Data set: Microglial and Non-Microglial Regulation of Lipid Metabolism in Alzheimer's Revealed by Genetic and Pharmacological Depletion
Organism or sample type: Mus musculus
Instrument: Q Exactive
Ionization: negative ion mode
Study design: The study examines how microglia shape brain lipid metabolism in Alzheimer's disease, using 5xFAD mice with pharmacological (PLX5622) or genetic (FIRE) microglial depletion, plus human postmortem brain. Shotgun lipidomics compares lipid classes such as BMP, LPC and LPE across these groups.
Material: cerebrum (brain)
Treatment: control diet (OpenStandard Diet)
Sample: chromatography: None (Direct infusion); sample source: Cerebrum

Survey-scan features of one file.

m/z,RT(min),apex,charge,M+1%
572.307,0.03,2.7e5,-,-
571.348,0.03,2.6e5,1,29
580.962,0.03,2.4e5,-,-
557.331,0.03,1.6e5,-,-
590.950,0.03,1.5e5,-,-
591.401,0.03,1.3e5,-,-
579.276,0.03,1.2e5,-,-
574.956,0.03,1.0e5,-,-
573.375,0.03,8.2e4,-,-
628.369,0.03,6.3e4,-,-
905.618,0.05,2.5e4,-,-
593.307,0.06,4.3e4,-,-
635.354,0.06,3.0e4,-,-
608.283,0.07,1.3e5,-,-
580.269,0.07,1.3e5,-,-
588.954,0.07,4.3e4,-,-
870.925,0.07,4.0e4,-,-
638.950,0.07,3.8e4,-,-
970.918,0.08,2.9e4,-,-
795.442,0.08,2.5e4,-,-
988.927,0.10,2.4e4,-,-
925.426,0.10,2.3e4,-,-
578.273,0.10,3.3e5,-,-
581.273,0.11,3.5e4,-,-
721.464,0.12,2.3e4,-,-
610.279,0.14,3.9e4,1,41
603.249,0.16,2.5e4,-,-
635.354,0.17,2.4e4,-,-
707.449,0.18,2.2e4,-,-
674.947,0.28,2.4e4,-,-
708.935,1.11,2.4e4,-,-
910.550,1.20,2.2e4,-,-
920.921,1.31,5.1e4,-,-
754.938,1.31,4.8e4,-,-
820.930,1.31,4.4e4,-,-
654.945,1.31,4.2e4,-,-
854.931,1.31,4.0e4,-,-
934.939,1.31,3.6e4,-,-
954.923,1.31,2.9e4,-,-
668.961,1.31,2.8e4,-,-
588.953,1.31,2.4e4,-,-
918.831,1.60,3.0e4,-,-
841.930,1.72,2.7e4,-,-
788.973,1.73,2.5e4,-,-
791.936,1.79,3.6e4,-,-
863.562,1.79,2.4e4,1,52
972.831,1.82,6.3e4,-,-
974.827,1.82,2.3e4,-,-
938.830,1.84,3.5e4,-,-
790.550,1.88,2.7e4,-,-
794.947,1.89,3.2e4,-,-
889.624,2.03,1.8e5,1,45
906.631,2.03,5.3e4,1,49
905.618,2.03,3.6e4,-,-
806.544,2.04,2.4e4,1,46
879.603,2.04,2.3e4,-,-
576.952,2.24,6.3e5,-,-
611.094,2.24,3.5e5,-,-
975.918,2.24,1.4e5,-,-
559.951,2.31,2.8e6,-,-
692.941,2.31,1.7e6,-,-
659.945,2.31,1.4e6,1,20
742.939,2.31,1.4e6,-,-
675.940,2.31,1.1e6,1,42
775.934,2.31,1.0e6,1,32
725.937,2.31,1.0e6,1,44
825.931,2.31,9.7e5,1,51
709.942,2.31,9.3e5,1,24
625.942,2.31,9.2e5,-,-
792.935,2.31,8.8e5,-,-
626.949,2.31,7.8e5,-,-
892.928,2.31,6.5e5,-,-
674.948,2.31,6.5e5,-,-
560.453,2.31,6.5e5,-,-
759.939,2.31,6.4e5,1,61
724.944,2.31,6.3e5,-,-
890.930,2.31,6.2e5,-,-
641.946,2.31,5.7e5,-,-
634.946,2.31,5.5e5,-,-
942.924,2.31,5.2e5,-,-
730.952,2.31,5.2e5,-,-
908.923,2.31,5.0e5,-,-
956.921,2.31,4.7e5,1,45
606.962,2.31,4.6e5,-,-
824.938,2.31,4.6e5,-,-
774.940,2.31,4.4e5,-,-
658.949,2.31,4.3e5,-,-
693.443,2.31,4.3e5,-,-
601.951,2.31,3.9e5,-,-
726.439,2.31,3.8e5,2,117
660.447,2.31,3.7e5,2,76
743.440,2.31,3.6e5,-,-
793.437,2.31,3.4e5,-,-
776.435,2.31,3.3e5,2,100
708.938,2.31,3.3e5,2,87
676.441,2.31,3.3e5,1,25
906.925,2.31,3.3e5,1,60
990.922,2.31,3.3e5,-,-
717.939,2.31,3.2e5,-,-
585.451,2.31,3.1e5,-,-
940.926,2.31,3.1e5,-,-
975.919,2.31,2.9e5,-,-
874.934,2.31,2.9e5,-,-
700.937,2.31,2.8e5,-,-
688.948,2.31,2.8e5,-,-
826.433,2.31,2.8e5,-,-
710.446,2.31,2.7e5,2,83
599.956,2.31,2.6e5,-,-
706.955,2.31,2.6e5,-,-
820.931,2.31,2.6e5,-,-
924.933,2.31,2.6e5,-,-
626.443,2.31,2.6e5,-,-
859.429,2.31,2.5e5,-,-
638.951,2.31,2.4e5,-,-
754.939,2.31,2.4e5,-,-
720.939,2.31,2.4e5,-,-
684.943,2.31,2.4e5,-,-
854.933,2.31,2.3e5,-,-
756.952,2.31,2.3e5,-,-
767.936,2.31,2.2e5,-,-
926.426,2.31,2.2e5,-,-
909.426,2.31,2.2e5,-,-
920.921,2.31,2.2e5,-,-
888.935,2.31,2.1e5,-,-
633.950,2.31,2.0e5,-,-
582.953,2.31,2.0e5,-,-
820.947,2.31,2.0e5,-,-
880.943,2.31,1.9e5,-,-
607.952,2.31,1.9e5,-,-
954.924,2.31,1.9e5,-,-
616.947,2.31,1.9e5,-,-
760.440,2.31,1.8e5,-,-
968.942,2.31,1.8e5,-,-
974.930,2.31,1.8e5,-,-
934.940,2.31,1.7e5,-,-
784.948,2.31,1.7e5,-,-
902.931,2.31,1.7e5,-,-
852.935,2.31,1.7e5,-,-
893.429,2.31,1.6e5,-,-
804.936,2.31,1.6e5,-,-
800.931,2.31,1.6e5,-,-
817.933,2.31,1.6e5,-,-
692.446,2.31,1.6e5,-,-
728.904,2.31,1.6e5,-,-
770.935,2.31,1.6e5,-,-
678.907,2.31,1.6e5,-,-
834.945,2.31,1.6e5,-,-
635.449,2.31,1.5e5,-,-
802.939,2.31,1.5e5,-,-
752.942,2.31,1.5e5,-,-
922.918,2.31,1.4e5,-,-
811.896,2.31,1.4e5,-,-
759.435,2.31,1.4e5,-,-
918.946,2.31,1.4e5,-,-
884.943,2.31,1.4e5,-,-
778.901,2.31,1.4e5,-,-
733.934,2.31,1.3e5,1,67
659.450,2.31,1.3e5,-,-
976.423,2.31,1.3e5,-,-
942.423,2.31,1.3e5,-,-
601.445,2.31,1.3e5,-,-
642.448,2.31,1.2e5,-,-
943.427,2.31,1.2e5,-,-
833.928,2.31,1.2e5,-,-
757.937,2.31,1.2e5,-,-
883.925,2.31,1.2e5,-,-
892.427,2.31,1.1e5,-,-
984.937,2.31,1.1e5,-,-
783.931,2.31,1.1e5,-,-
911.890,2.31,1.1e5,-,-
828.897,2.31,1.1e5,-,-
761.900,2.31,1.1e5,-,-
994.882,2.31,1.1e5,-,-
992.417,2.31,1.0e5,-,-
878.894,2.31,1.0e5,-,-
695.907,2.31,1.0e5,-,-
961.886,2.31,9.9e4,-,-
867.929,2.31,9.4e4,-,-
651.443,2.31,9.2e4,2,116
944.887,2.31,9.1e4,-,-
711.902,2.31,8.9e4,-,-
701.440,2.31,8.7e4,-,-
718.441,2.31,8.5e4,-,-
986.835,2.32,5.0e6,1,18
952.833,2.32,3.2e6,1,14
592.947,2.32,2.4e6,1,4
886.842,2.32,2.4e6,1,16
609.948,2.32,2.2e6,1,7
642.944,2.32,2.0e6,1,3
576.952,2.32,1.4e6,-,-
624.952,2.32,1.4e6,-,-
567.948,2.32,1.2e6,-,-
584.950,2.32,1.2e6,-,-
920.844,2.32,1.1e6,1,17
690.943,2.32,1.0e6,1,53
590.950,2.32,1.0e6,1,44
617.945,2.32,9.7e5,-,-
790.937,2.32,8.5e5,-,-
558.953,2.32,8.4e5,-,-
852.840,2.32,8.3e5,-,-
680.955,2.32,8.2e5,-,-
786.849,2.32,7.8e5,-,-
640.946,2.32,7.6e5,-,-
608.951,2.32,6.7e5,-,-
926.930,2.32,6.5e5,1,18
551.954,2.32,6.2e5,-,-
593.449,2.32,6.2e5,-,-
860.939,2.32,6.0e5,1,17
740.940,2.32,5.9e5,1,61
575.955,2.32,5.8e5,-,-
856.928,2.32,5.6e5,1,35
610.449,2.32,5.4e5,-,-
575.946,2.32,5.2e5,-,-
820.851,2.32,5.1e5,-,-
643.446,2.32,5.0e5,-,-
667.943,2.32,5.0e5,-,-
840.933,2.32,4.9e5,-,-
992.920,2.32,4.8e5,1,19
780.949,2.32,4.7e5,-,-
876.933,2.32,4.5e5,-,-
650.941,2.32,4.2e5,1,25
583.952,2.32,4.0e5,-,-
622.956,2.32,3.9e5,1,21
600.943,2.32,3.9e5,-,-
613.090,2.32,3.7e5,-,-
976.927,2.32,3.6e5,-,-
910.936,2.32,3.5e5,-,-
936.935,2.32,3.5e5,1,23
960.934,2.32,3.5e5,-,-
577.454,2.32,3.4e5,-,-
722.950,2.32,3.3e5,-,-
918.832,2.32,3.2e5,-,-
870.944,2.32,3.1e5,1,17
970.938,2.32,3.0e5,-,-
794.948,2.32,3.0e5,-,-
806.932,2.32,2.9e5,1,37
836.941,2.32,2.6e5,-,-
788.941,2.32,2.5e5,-,-
772.946,2.32,2.4e5,-,-
736.948,2.32,2.3e5,-,-
894.943,2.32,2.3e5,-,-
822.943,2.32,2.3e5,-,-
609.452,2.32,2.1e5,-,-
868.948,2.32,2.1e5,-,-
750.934,2.32,2.0e5,-,-
618.447,2.32,2.0e5,-,-
830.946,2.32,2.0e5,-,-
627.450,2.32,1.9e5,-,-
786.944,2.32,1.8e5,-,-
838.938,2.32,1.8e5,-,-
738.945,2.32,1.8e5,-,-
856.947,2.32,1.6e5,-,-
904.948,2.32,1.6e5,-,-
595.914,2.32,1.5e5,-,-
904.927,2.32,1.5e5,-,-
922.938,2.32,1.4e5,-,-
645.911,2.32,1.4e5,-,-
628.910,2.32,1.2e5,-,-
852.954,2.32,1.2e5,-,-
668.444,2.32,1.2e5,-,-
683.936,2.32,1.1e5,-,-
988.928,2.32,1.1e5,-,-
972.914,2.32,1.0e5,-,-
615.951,2.32,1.0e5,-,-
940.948,2.32,9.8e4,-,-
944.940,2.32,9.1e4,-,-
906.944,2.32,8.8e4,-,-
962.971,2.32,8.4e4,-,-
978.922,2.32,8.3e4,-,-
996.973,2.32,8.0e4,-,-
841.926,2.33,1.8e5,-,-
933.920,2.33,8.5e4,-,-
666.945,2.33,7.5e4,-,-
602.452,2.34,8.8e4,-,-
972.935,2.34,8.6e4,-,-
751.437,2.34,7.5e4,-,-
974.915,2.34,6.8e4,-,-
943.926,2.34,5.9e4,-,-
908.941,2.36,1.3e5,-,-
670.459,2.36,5.7e4,-,-
768.437,2.36,5.4e4,-,-
592.404,2.37,6.0e4,-,-
896.979,2.38,4.7e4,-,-
890.636,2.39,1.2e5,-,-
936.839,2.39,6.4e4,-,-
557.331,2.39,6.3e4,-,-
761.949,2.39,5.6e4,-,-
568.437,2.39,5.3e4,-,-
842.431,2.39,5.0e4,-,-
909.547,2.40,1.0e5,-,-
695.475,2.40,8.9e4,-,-
975.780,2.40,7.1e4,-,-
786.563,2.40,6.9e4,-,-
805.519,2.40,6.1e4,-,-
893.930,2.40,6.0e4,-,-
877.937,2.40,5.8e4,-,-
792.439,2.40,5.4e4,-,-
892.531,2.40,4.0e4,-,-
580.270,2.41,1.1e5,-,-
906.632,2.41,8.7e4,-,-
811.946,2.41,6.7e4,-,-
761.898,2.41,5.8e4,-,-
795.951,2.41,5.7e4,-,-
723.494,2.41,5.5e4,-,-
664.346,2.41,5.4e4,-,-
584.979,2.41,5.3e4,-,-
984.936,2.41,4.8e4,-,-
657.948,2.42,5.0e4,-,-
888.621,2.42,5.2e5,-,-
673.479,2.42,1.5e5,-,-
774.542,2.42,1.1e5,-,-
738.499,2.42,6.6e4,-,-
844.640,2.42,6.1e4,-,-
739.379,2.42,5.9e4,-,-
560.958,2.42,5.7e4,-,-
840.528,2.42,5.5e4,-,-
862.977,2.42,5.1e4,-,-
705.454,2.42,3.9e4,-,-
810.943,2.43,3.8e5,-,-
578.273,2.43,3.2e5,-,-
779.515,2.43,2.9e5,-,-
790.534,2.43,2.1e5,1,56
709.368,2.43,1.4e5,-,-
825.545,2.43,1.4e5,-,-
591.401,2.43,1.4e5,-,-
701.510,2.43,1.3e5,-,-
608.283,2.43,1.3e5,1,36
768.528,2.43,1.2e5,1,37
795.548,2.43,1.2e5,-,-
878.929,2.43,1.1e5,-,-
974.828,2.43,1.0e5,-,-
865.499,2.43,8.8e4,-,-
711.435,2.43,8.3e4,-,-
833.515,2.43,8.0e4,-,-
750.542,2.43,7.6e4,-,-
943.425,2.43,7.2e4,-,-
828.933,2.43,7.0e4,-,-
796.540,2.43,6.5e4,-,-
894.923,2.43,6.5e4,-,-
974.915,2.43,6.4e4,-,-
681.441,2.43,6.3e4,-,-
722.451,2.43,6.2e4,-,-
631.962,2.43,5.9e4,-,-
750.962,2.43,5.8e4,-,-
720.516,2.43,5.7e4,-,-
685.487,2.43,5.3e4,-,-
905.619,2.43,5.1e4,-,-
808.511,2.43,5.0e4,-,-
660.551,2.43,4.8e4,-,-
743.456,2.43,4.7e4,-,-
681.471,2.43,4.6e4,-,-
821.539,2.43,4.6e4,-,-
679.358,2.43,4.3e4,-,-
625.952,2.44,1.1e5,-,-
767.540,2.44,6.8e4,-,-
977.930,2.44,5.8e4,-,-
773.530,2.44,5.0e4,-,-
774.525,2.44,4.0e4,-,-
761.514,2.45,6.7e4,-,-
692.444,2.45,5.4e4,-,-
838.955,2.45,5.3e4,-,-
778.899,2.45,5.3e4,-,-
796.986,2.45,4.0e4,-,-
974.785,2.46,1.1e5,-,-
830.531,2.46,6.3e4,-,-
871.947,2.46,5.1e4,-,-
566.949,2.47,5.6e4,-,-
710.430,2.50,1.6e5,-,-
766.536,2.50,1.3e5,-,-
760.510,2.50,1.3e5,-,-
832.511,2.50,1.3e5,-,-
619.413,2.50,1.1e5,-,-
904.615,2.50,8.1e4,-,-
863.563,2.50,6.2e4,-,-
587.305,2.50,5.4e4,-,-
804.574,2.50,5.3e4,-,-
592.450,2.50,5.1e4,-,-
861.891,2.50,4.9e4,-,-
733.485,2.50,4.3e4,-,-
902.952,2.50,4.3e4,-,-
892.531,2.50,4.2e4,-,-
809.515,2.50,3.7e4,-,-
940.826,2.50,3.6e4,-,-
834.526,2.51,3.9e6,1,55
678.432,2.51,3.8e6,1,42
885.547,2.51,1.8e6,1,52
788.542,2.51,1.2e6,1,44
693.468,2.51,8.9e5,1,38
708.435,2.51,6.1e5,-,-
778.512,2.51,5.9e5,-,-
786.526,2.51,4.2e5,1,57
572.307,2.51,4.2e5,1,33
857.515,2.51,4.2e5,1,51
883.531,2.51,3.9e5,1,43
686.474,2.51,3.9e5,1,48
810.526,2.51,3.7e5,-,-
848.541,2.51,3.6e5,1,49
744.479,2.51,3.5e5,1,48
838.557,2.51,3.1e5,1,53
889.624,2.51,3.0e5,-,-
